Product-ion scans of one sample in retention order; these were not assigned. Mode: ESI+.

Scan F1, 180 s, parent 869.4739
	869.480   999
	243.136   247
	415.280   213
	204.085   198
	283.140   188
	327.195   188
	118.063   180
	333.115   178
	345.152   178
	456.148   173
	216.122   168
	244.168   168
	307.296   168
	165.075   163
	598.219   163
	245.168   161
	606.749   156
	636.960   156
	668.783   156
	74.961   153
	512.267   153
	186.131   151

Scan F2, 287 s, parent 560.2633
	560.262   999
	136.076   240
	462.264   223
	401.167   186
	347.166   175
	506.248   173
	240.102   162
	486.249   160
	558.234   160
	201.129   149
	209.108   149
	199.137   142
	228.135   142
	297.071   142
	337.241   140
	259.165   138
	181.085   135
	193.102   135
	552.207   135
	110.096   133
	245.198   133
	348.171   133

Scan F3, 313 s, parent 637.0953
	235.109   999
	364.150   498
	353.239   340
	263.100   311
	537.281   311
	141.103   283
	391.275   266
	277.138   263
	518.277   263
	320.129   258
	417.190   243
	422.738   232
	133.067   226
	251.095   224
	208.108   218
	267.124   215
	305.219   215
	546.811   209
	392.692   198
	180.076   195
	235.068   195
	207.063   192

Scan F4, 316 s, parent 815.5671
	373.273   999
	355.263   960
	391.283   468
	353.247   307
	389.268   300
	356.266   197
	374.276   188
	371.256   155
	407.280   124
	337.251   121
	392.287   112
	354.251   103
	390.276   92
	335.236   80
	120.078   65
	271.173   65
	285.184   63
	338.254   53
	195.139   48
	375.279   46
	215.137   46
	408.280   46

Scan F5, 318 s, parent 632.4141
	632.419   999
	431.275   388
	355.263   294
	173.098   284
	391.281   277
	421.231   274
	213.977   261
	356.272   254
	387.185   254
	615.911   250
	430.255   237
	606.470   227
	486.259   217
	588.782   217
	607.283   217
	286.071   214
	465.255   214
	469.280   214
	114.088   210
	226.071   210
	261.160   210
	255.045   207

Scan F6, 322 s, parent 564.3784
	564.383   999
	523.297   638
	337.822   526
	114.937   519
	313.044   500
	130.084   493
	165.130   460
	251.075   460
	86.092   454
	152.107   440
	330.659   434
	294.183   427
	464.245   421
	182.084   414
	374.188   414
	92.055   408
	377.093   408
	173.008   401
	181.075   401
	231.122   401
	480.728   401
	544.271   401

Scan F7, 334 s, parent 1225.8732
	817.580   999
	818.583   660
	373.274   510
	799.573   227
	800.576   215
	374.277   168
	355.263   160
	819.590   125
	820.581   73
	375.276   70
	1223.086   64
	778.524   62
	392.305   60
	246.127   59
	373.337   58
	801.599   57
	86.096   55
	373.869   55
	389.237   55
	704.344   55
	215.141   52
	356.263   52

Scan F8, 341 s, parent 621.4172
	621.419   999
	140.068   246
	153.102   150
	480.247   150
	144.084   144
	132.103   135
	302.088   135
	381.052   133
	545.014   129
	143.115   127
	371.160   123
	486.745   123
	281.907   121
	408.675   121
	189.123   119
	225.091   119
	221.192   117
	414.275   117
	313.139   113
	350.214   113
	381.176   113
	406.997   111

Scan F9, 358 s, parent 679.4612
	679.462   999
	131.088   146
	476.254   132
	335.226   125
	186.163   121
	445.381   121
	515.271   121
	473.326   119
	351.181   116
	357.276   112
	489.322   112
	311.130   110
	86.096   107
	225.091   107
	676.318   107
	117.093   103
	254.108   103
	504.288   103
	660.347   102
	574.446   98
	620.332   98
	301.069   96

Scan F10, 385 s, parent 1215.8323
	823.536   999
	822.517   450
	824.543   446
	433.260   215
	825.557   195
	431.257   192
	915.106   164
	829.570   158
	104.112   156
	950.739   150
	732.516   135
	824.639   133
	666.203   131
	826.643   131
	432.161   125
	433.290   125
	827.519   123
	412.892   119
	865.420   119
	357.276   117
	734.088   113
	546.295   107

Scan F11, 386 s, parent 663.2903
	337.274   999
	338.277   313
	155.011   186
	229.048   147
	309.009   111
	211.033   98
	230.057   84
	339.273   82
	156.110   81
	224.906   78
	413.269   74
	173.019   72
	261.967   71
	377.251   71
	193.027   69
	171.115   67
	407.237   66
	212.041   63
	147.122   62
	355.260   62
	462.765   62
	518.910   62

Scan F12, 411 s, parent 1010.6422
	518.319   999
	496.338   263
	104.108   254
	519.321   250
	936.470   146
	544.338   137
	515.832   129
	517.865   119
	247.964   113
	625.125   113
	698.379   109
	497.352   107
	483.457   100
	510.347   100
	1008.016   100
	498.259   98
	599.421   98
	880.415   96
	986.897   92
	499.322   90
	518.761   90
	523.362   90

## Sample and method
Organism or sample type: Mus musculus
MS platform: maXis
Extract: methanol-water (1:1)
Sex: female
Health: healthy
Method: extraction methanol-water (1:1); C18 positive ESI
Genotype: specific pathogen free
Title: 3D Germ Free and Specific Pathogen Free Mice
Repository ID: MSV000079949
